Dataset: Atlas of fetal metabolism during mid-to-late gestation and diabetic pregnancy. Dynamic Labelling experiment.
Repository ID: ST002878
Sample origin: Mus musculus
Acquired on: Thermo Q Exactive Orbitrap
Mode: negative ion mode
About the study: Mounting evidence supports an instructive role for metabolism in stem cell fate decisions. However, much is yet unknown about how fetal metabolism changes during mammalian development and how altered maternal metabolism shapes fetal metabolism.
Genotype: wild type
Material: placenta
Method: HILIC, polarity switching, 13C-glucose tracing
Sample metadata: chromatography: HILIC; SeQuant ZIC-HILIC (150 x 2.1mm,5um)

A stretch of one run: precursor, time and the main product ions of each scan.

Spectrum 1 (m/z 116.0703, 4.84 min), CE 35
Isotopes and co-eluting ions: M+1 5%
116.0703; 10000
88.0391; 242
86.0234; 508
74.0232; 198
71.0124; 207
59.9839; 2416
56.9257; 121

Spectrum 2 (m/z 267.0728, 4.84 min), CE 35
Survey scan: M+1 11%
267.0728; 1722
135.0299; 10000

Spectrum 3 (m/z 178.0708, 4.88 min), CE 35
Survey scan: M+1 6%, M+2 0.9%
178.0691; 297
118.0496; 6040
116.0700; 785
116.0339; 310
100.0388; 632
79.9559; 632
70.0284; 314
64.9519; 240
60.9917; 10000

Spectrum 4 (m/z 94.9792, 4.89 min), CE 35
94.9793; 6519
76.9687; 10000

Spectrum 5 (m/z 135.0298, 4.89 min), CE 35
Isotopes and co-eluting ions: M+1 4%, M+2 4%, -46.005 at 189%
135.0299; 10000
126.0296; 166
107.0492; 134
94.9793; 211
92.0241; 4758
75.0075; 295
65.0131; 169

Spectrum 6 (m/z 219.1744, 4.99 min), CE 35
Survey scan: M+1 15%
219.1746; 10000
131.0452; 188
69.9849; 72

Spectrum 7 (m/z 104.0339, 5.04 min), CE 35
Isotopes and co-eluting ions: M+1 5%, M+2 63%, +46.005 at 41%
104.0340; 6177
74.0234; 8564
72.0077; 10000
62.9241; 519

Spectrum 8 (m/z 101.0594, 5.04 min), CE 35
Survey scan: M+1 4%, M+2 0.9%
97.6197; 1655
92.1672; 1921
90.5801; 1171
79.2576; 1225
76.4559; 1390
75.7127; 1335
73.0281; 2971
69.4787; 1372
65.3241; 1260
59.0125; 10000
57.8863; 1276
57.5284; 1458

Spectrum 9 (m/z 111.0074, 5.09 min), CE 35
108.4214; 715
104.3888; 712
100.2124; 836
85.0280; 789
78.6425; 701
69.0332; 787
68.9943; 10000
68.8202; 591
64.7805; 668

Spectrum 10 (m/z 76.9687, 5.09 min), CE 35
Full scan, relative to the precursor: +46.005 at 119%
76.9687; 10000
59.9659; 81

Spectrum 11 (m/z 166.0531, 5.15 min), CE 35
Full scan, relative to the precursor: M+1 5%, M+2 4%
166.0531; 10000
80.9637; 269
79.9559; 3589

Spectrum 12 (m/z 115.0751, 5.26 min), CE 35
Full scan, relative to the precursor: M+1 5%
115.0751; 10000
71.0488; 2346
71.0125; 2341
59.0125; 576
55.9824; 315
52.9360; 309

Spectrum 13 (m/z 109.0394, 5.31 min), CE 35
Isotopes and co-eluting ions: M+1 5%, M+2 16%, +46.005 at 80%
94.0981; 1152
87.3085; 1122
83.0124; 10000
64.3910; 1317

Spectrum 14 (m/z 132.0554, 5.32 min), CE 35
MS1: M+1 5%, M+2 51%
122.4267; 950
119.5689; 975
115.9194; 10000
106.0391; 1202
82.2752; 1061
80.1994; 858
65.1439; 867

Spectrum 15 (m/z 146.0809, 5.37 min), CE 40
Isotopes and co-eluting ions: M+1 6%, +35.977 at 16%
136.0728; 2036
129.0185; 1747
127.0589; 2325
87.0074; 6362
85.0282; 6177
75.0073; 6675
72.9918; 3462
71.0125; 10000
67.0178; 2242
59.0125; 4563

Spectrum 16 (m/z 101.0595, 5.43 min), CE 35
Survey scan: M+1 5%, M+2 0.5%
87.3592; 5903
82.6292; 5044
73.5375; 5234
69.3307; 4697
63.3211; 4578
60.0251; 4368
59.0236; 5015
59.0126; 10000
53.1093; 4287

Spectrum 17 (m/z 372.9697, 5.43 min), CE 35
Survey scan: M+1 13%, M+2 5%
292.9616; 372
278.9743; 347
270.2976; 364
266.9800; 1086
216.9637; 3933
198.9532; 10000
180.9576; 315
180.9422; 867
151.0246; 500
129.0180; 7876
113.9992; 276
111.0073; 1236
85.0281; 2295
83.0123; 549
67.0176; 470
60.8989; 246
57.0331; 1130

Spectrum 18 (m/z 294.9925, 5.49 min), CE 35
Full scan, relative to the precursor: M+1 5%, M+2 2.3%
232.9929; 4897
188.9850; 5371
155.0144; 8379
144.9949; 1364
138.9864; 8853
129.0181; 2800
124.9457; 938
124.0053; 1360
120.9757; 4026
111.0074; 10000
100.8565; 992
83.0123; 3369

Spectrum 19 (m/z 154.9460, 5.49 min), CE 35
154.9462; 10000
136.9901; 136
113.0343; 220
109.8628; 98
107.0495; 102
97.8792; 100
96.0075; 595
84.0443; 117
80.9638; 111
78.0109; 112
77.0524; 94
59.9262; 84
58.0284; 156

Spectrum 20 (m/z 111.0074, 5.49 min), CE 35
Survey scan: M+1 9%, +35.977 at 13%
92.3354; 682
85.0281; 790
68.9943; 10000
61.5286; 692
60.1620; 760
52.0648; 677

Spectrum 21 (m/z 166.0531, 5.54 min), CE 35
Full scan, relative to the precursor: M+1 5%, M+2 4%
166.0531; 10000
80.9637; 299
79.9559; 3630

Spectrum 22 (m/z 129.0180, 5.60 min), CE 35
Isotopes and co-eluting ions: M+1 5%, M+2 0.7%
129.0180; 1062
85.0646; 498
85.0282; 2472
83.0125; 488
77.0389; 312
71.0126; 570
68.9943; 4338
67.0176; 10000
66.0210; 297
62.9403; 323
58.9925; 6929
58.0254; 405
57.0332; 3311

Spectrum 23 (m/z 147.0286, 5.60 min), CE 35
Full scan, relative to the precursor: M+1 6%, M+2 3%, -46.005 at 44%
147.0282; 10000
129.0180; 3870
112.0264; 2273
89.0229; 2074
87.0074; 5713
85.0281; 6504
80.0367; 3228
75.0074; 4409
71.0126; 2637
59.0124; 4160
57.0331; 1959

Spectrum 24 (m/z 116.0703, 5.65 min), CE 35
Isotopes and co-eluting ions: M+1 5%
116.0704; 10000
115.9194; 114

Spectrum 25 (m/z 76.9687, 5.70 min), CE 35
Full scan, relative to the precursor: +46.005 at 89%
76.9687; 10000
59.9659; 60

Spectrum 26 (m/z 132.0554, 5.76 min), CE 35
115.9193; 10000
101.8987; 1085
71.0125; 1447
68.9947; 1359
59.0124; 966
56.0521; 1072
54.9910; 978

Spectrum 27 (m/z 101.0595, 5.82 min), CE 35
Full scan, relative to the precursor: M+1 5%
92.6163; 5249
89.6659; 5615
79.9558; 6094
59.0124; 10000
53.7071; 5317

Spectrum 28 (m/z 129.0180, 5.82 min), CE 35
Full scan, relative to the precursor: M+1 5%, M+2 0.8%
125.0056; 2289
97.0311; 2380
88.0390; 7578
87.0438; 10000
85.0277; 2330
74.0237; 2345
72.9915; 2676
68.8817; 2323
59.0127; 2756

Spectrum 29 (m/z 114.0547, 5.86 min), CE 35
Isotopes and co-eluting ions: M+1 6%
114.0547; 10000
112.0388; 54
86.0234; 103
66.0334; 167

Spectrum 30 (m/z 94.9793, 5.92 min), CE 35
94.9792; 6636
76.9686; 10000

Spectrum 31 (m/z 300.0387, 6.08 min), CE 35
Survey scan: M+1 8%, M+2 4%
300.0385; 6094
198.9906; 10000
180.9799; 2017
138.9692; 6177
101.0231; 212
100.0391; 315
96.9587; 6011
80.9638; 237

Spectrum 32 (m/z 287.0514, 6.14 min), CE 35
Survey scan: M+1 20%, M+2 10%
259.3463; 560
135.4232; 414
111.0186; 10000
66.7399; 377
55.2851; 353
54.8712; 318
53.6081; 390
53.2765; 320

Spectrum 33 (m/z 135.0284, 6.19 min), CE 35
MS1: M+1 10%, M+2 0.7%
135.0286; 7637
117.0180; 953
89.0230; 457
75.0074; 10000
72.9918; 1432
71.0124; 202
59.0126; 320

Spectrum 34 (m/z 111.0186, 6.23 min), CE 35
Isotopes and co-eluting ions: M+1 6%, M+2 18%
111.0186; 10000
108.3561; 174
102.2120; 133
97.8213; 137
93.4079; 162
88.3530; 149
83.0123; 1332
72.1858; 163
65.6899; 132
64.4478; 128
63.5641; 145

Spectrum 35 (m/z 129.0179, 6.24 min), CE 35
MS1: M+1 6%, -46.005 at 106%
87.0438; 10000
85.0645; 2120
74.0219; 1755
59.0123; 2109

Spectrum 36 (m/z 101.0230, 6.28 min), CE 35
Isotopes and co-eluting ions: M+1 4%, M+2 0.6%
75.0068; 1074
74.3691; 1338
72.9917; 1975
59.0125; 10000
51.6552; 1367

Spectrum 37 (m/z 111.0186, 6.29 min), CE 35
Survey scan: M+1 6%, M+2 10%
94.9793; 1004
85.0281; 6514
84.0200; 1577
83.0128; 814
76.9688; 1003
72.9917; 974
68.9944; 10000

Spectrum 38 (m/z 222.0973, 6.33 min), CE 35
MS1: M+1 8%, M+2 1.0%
130.0497; 1164
101.0231; 3730
87.0074; 706
83.9629; 244
83.0122; 374
73.0282; 3328
71.0124; 882
62.9524; 202
60.9918; 10000
59.9839; 669
59.0124; 618
57.0332; 652

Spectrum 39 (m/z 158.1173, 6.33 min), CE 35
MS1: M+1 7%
158.1173; 10000
128.0703; 122

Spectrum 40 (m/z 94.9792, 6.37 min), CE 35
94.9792; 5762
76.9686; 10000
